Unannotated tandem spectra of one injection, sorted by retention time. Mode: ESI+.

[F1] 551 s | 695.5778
strong (>30%): 369.3521 580.5380 695.5758
medium (5-30%): 327.2320
weak (<5%): 161.1319

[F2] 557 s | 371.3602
strong (>30%): 371.3593
medium (5-30%): 268.9767
weak (<5%): 129.0529 134.1074 135.1149 147.0655 148.1183 161.1326 162.1357 166.9522 176.1531 177.1555 241.1908 245.2143 261.2462 289.2841 341.2115 354.3662

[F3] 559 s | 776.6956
strong (>30%): 88.1132 640.6299
medium (5-30%): 119.0262 360.3492 369.3498 675.6556 675.6804 680.6269 759.7245
weak (<5%): 74.0977 118.0861 658.6247 658.6430 716.4634 741.7551 759.7708

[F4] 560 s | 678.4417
strong (>30%): 643.6403
medium (5-30%): 361.3558 362.3582 641.6349 642.6345
weak (<5%): 363.3620 660.6671

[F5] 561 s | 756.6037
strong (>30%): 756.6076
medium (5-30%): 337.2432 696.5900
weak (<5%): 184.0831 369.3566 397.2906 416.3170 641.6042 688.5954 697.4886 711.5650

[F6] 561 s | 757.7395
strong (>30%): 697.5873 757.7388
medium (5-30%): 100.1128 184.0700 337.2402 338.2470 367.2493 397.2960 642.6163 696.5732 697.6180
weak (<5%): 71.0614 83.0841 282.2766 367.3437 369.3319 398.2861 669.5569

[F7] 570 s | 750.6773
strong (>30%): 750.6768
medium (5-30%): 88.1133

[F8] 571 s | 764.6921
strong (>30%): 764.6906
medium (5-30%): 102.1278 579.5357 617.1778
weak (<5%): 101.1066 369.3528 413.2684 616.1777 617.1384 623.5082 663.5875 747.7623 762.2151

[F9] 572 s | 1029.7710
strong (>30%): 751.5917 751.6198 969.5861 971.6815
medium (5-30%): 88.1155 184.0756 467.3417 639.5654 819.4139 909.8138 925.4339 947.8344 967.6645 969.6412 969.7159 985.5576 1026.5723

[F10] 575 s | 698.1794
strong (>30%): 638.1561 698.1827
medium (5-30%): 521.1409 594.1674 656.1727

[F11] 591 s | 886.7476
strong (>30%): 575.5034 886.7380
medium (5-30%): 577.5168 869.7271
weak (<5%): 573.4894 745.4856 804.5411 804.5588 851.5840

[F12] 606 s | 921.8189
strong (>30%): 575.5031 576.5062 600.5084 602.5224 624.5078 648.5080 904.7485
medium (5-30%): 311.2372 574.4891 599.5045 601.5197 621.4878 622.4927 623.5045 626.5236 647.5040 650.5238 918.8307

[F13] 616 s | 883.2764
strong (>30%): 883.2750
medium (5-30%): 578.8174 579.8221 580.8250 610.8706 611.8823 612.8823
weak (<5%): 576.4957 577.8138 581.8333 582.8426 599.5161 600.4940 600.5455 601.4647 611.9230 612.9346 613.9361

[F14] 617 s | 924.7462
strong (>30%): 576.5074 577.5134 578.5234 579.5270 601.5186 602.5234 603.5276 604.5391 605.5407 624.5064 625.5126 627.5321 907.7699
medium (5-30%): 599.5023 623.5016 626.5205 650.5230 651.5253

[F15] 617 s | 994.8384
strong (>30%): 88.1128 445.3676 601.5157
medium (5-30%): 89.1156 429.3686 430.3790 517.4856 599.5024 649.5204 877.7066 878.7204 907.7480 923.7808 928.7401 928.7814 934.7017 935.7864 977.7913

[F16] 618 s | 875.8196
strong (>30%): 575.4944 576.5030 577.5092 578.5168 579.5249 600.5043 601.5096 602.5139 858.7566
medium (5-30%): 574.4910 580.5283 599.5001 603.5264 604.5283 840.7518 872.9842
weak (<5%): 573.4865 857.7457

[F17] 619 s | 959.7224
strong (>30%): 877.7285 959.7187
weak (<5%): 891.7388 901.7516

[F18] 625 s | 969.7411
strong (>30%): 969.7319
medium (5-30%): 88.1125
weak (<5%): 89.1165 349.2145 665.4918 665.5272 853.6978 903.7428 910.7912 951.8696 952.8060 966.7752

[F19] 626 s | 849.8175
strong (>30%): 550.4921 551.5046 552.5070 575.5037 576.5068 578.5221
medium (5-30%): 549.4886 577.5196 604.5394 832.7484
weak (<5%): 263.2370 548.4771 603.5364 847.0597

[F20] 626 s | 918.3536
strong (>30%): 612.8849 613.8909 614.8989 918.3513
medium (5-30%): 615.8932
weak (<5%): 611.9237 615.5176 915.4242

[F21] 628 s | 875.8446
strong (>30%): 575.5018 576.5052 577.5170 578.5202 601.5176 602.5212 858.7632
medium (5-30%): 263.2370 574.4908 603.5358 604.5366 840.7518 872.9965
weak (<5%): 264.2408 265.2526 313.2745 339.2899

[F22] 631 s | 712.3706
strong (>30%): 369.3526 428.3644
medium (5-30%): 243.2117 257.2208 652.1481
weak (<5%): 367.3232 428.3936 652.1229

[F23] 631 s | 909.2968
strong (>30%): 909.2980
medium (5-30%): 604.8365 605.8421 606.8550 607.8516 608.8594 905.7667
weak (<5%): 609.8459 609.8677 609.8903 610.8762 610.8962 611.8441 611.8879 612.8704 612.8920 613.8848 626.5611

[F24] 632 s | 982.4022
strong (>30%): 982.3973
medium (5-30%): 88.1138
weak (<5%): 626.5313 923.3273

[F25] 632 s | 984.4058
strong (>30%): 984.4106
medium (5-30%): 88.1137 102.1283
weak (<5%): 74.1008 369.3669 639.5317

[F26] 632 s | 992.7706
strong (>30%): 279.1580 369.3509 714.6196 992.7775
medium (5-30%): 149.0225 205.0838

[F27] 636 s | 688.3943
strong (>30%): 369.3493
medium (5-30%): 367.3243
weak (<5%): 147.1124 161.1320 243.2038 280.1490 295.2246 367.3459

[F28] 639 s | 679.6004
strong (>30%): 679.6049
medium (5-30%): 311.2565 369.3539 382.3548 384.3696
weak (<5%): 147.1184 215.1788 310.2687 370.3527 370.3669 381.3400 381.3611 383.3705 581.5393 619.1752 662.4383 662.4685 677.4377

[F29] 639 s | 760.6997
strong (>30%): 88.1124 184.0729
medium (5-30%): 88.0776 185.0770 758.1710

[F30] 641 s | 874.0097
strong (>30%): 575.5101 576.5055 600.4899 602.5106 786.5959 856.7389
medium (5-30%): 573.4823 574.4749 574.4922 574.5253 574.5787 577.5170 599.5170 600.5130 600.5403 601.5294 786.6302 856.7695

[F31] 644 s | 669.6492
strong (>30%): 370.3558 371.3592 372.3625
medium (5-30%): 369.3515

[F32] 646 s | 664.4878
strong (>30%): 369.3511
medium (5-30%): 496.2647 552.3388 608.3948 629.5373 647.5620
weak (<5%): 367.3495 440.1979 629.4952 646.5607 647.5271 664.4973

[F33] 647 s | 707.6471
strong (>30%): 707.6472
medium (5-30%): 59.0622 384.3693 385.3720
weak (<5%): 88.1176 229.1387 317.1300 369.3432 370.3459 383.3675 386.3775 386.3984 427.3611 429.3766 592.5690 629.5411 672.7225 690.5959

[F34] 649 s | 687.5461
strong (>30%): 687.5485
medium (5-30%): 149.0228 279.1609 391.2844 392.2881
weak (<5%): 150.0266 167.0332 168.0401 205.0881 206.0906 280.1620 319.2260 344.0189 369.3547 685.3051

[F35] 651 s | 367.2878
strong (>30%): 88.1129 89.1160

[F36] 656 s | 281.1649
strong (>30%): 149.0231 150.0263 151.0279
medium (5-30%): 206.0886 207.0901 281.1651
weak (<5%): 121.0277 122.0315 205.0862

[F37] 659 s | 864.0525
strong (>30%): 563.5400 564.5438 566.5621
medium (5-30%): 561.5193 562.5280 565.5560 576.5072 589.5555 590.5607 592.5738 603.5365 604.5378 846.8038
weak (<5%): 578.5232

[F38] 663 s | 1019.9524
strong (>30%): 369.3515 1019.9553
weak (<5%): 651.6147 731.6743 737.6966 937.8265

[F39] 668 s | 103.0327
strong (>30%): 103.0332
medium (5-30%): 59.9942 60.0471 60.0822 61.0493 61.0873 86.0081
weak (<5%): 58.0692 58.9942 59.0682 70.0565 73.0872 74.1009 75.1028 83.9923 85.0818 86.0642

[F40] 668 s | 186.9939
strong (>30%): 104.9925 186.9940
medium (5-30%): 85.9475 127.9554 145.0952 145.9631 169.9662
weak (<5%): 88.0238 113.9715 123.0871

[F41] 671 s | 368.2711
strong (>30%): 88.1119 89.1155 368.2692
medium (5-30%): 90.1173 351.2484
weak (<5%): 199.9650 323.3148

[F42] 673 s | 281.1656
strong (>30%): 149.0216 150.0260 151.0276
medium (5-30%): 206.0878 207.0916 281.1657
weak (<5%): 121.0279 122.0314 205.0845

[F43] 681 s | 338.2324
strong (>30%): 59.0621 60.0816
medium (5-30%): 60.0653 88.1138 142.1277 149.0229 205.0827 277.9623 303.3095 321.3293
weak (<5%): 86.0966 279.0918

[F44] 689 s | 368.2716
strong (>30%): 88.1122 89.1152 368.2705
medium (5-30%): 90.1193
weak (<5%): 199.9657 323.3059

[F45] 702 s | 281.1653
strong (>30%): 149.0228 150.0262 151.0277
medium (5-30%): 206.0890 207.0911 281.1655
weak (<5%): 121.0282 122.0320 123.0329 205.0864

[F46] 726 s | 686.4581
strong (>30%): 279.1587 391.2840
medium (5-30%): 149.0226 167.0332 205.0854 686.4529
weak (<5%): 408.3092

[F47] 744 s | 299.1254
strong (>30%): 130.9382 187.0008 243.0635 299.1273
medium (5-30%): 96.9519 105.0279 149.0210 150.0258 151.0271 152.0309 153.0130 212.9712 238.9324 255.0189 282.1697
weak (<5%): 135.0016 208.0937 281.2468

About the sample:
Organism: Mus musculus
Study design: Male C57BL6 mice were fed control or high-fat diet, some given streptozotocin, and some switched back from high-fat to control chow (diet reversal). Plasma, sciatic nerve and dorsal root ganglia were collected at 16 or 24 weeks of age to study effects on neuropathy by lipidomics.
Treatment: high-fat diet
Material: plasma
Strain: C57BL/6
Time: 24 weeks of age
Study: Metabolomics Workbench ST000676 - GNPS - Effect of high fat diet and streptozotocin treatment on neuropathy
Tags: Metabolomics Workbench, ST000676, MS analysis
Accession: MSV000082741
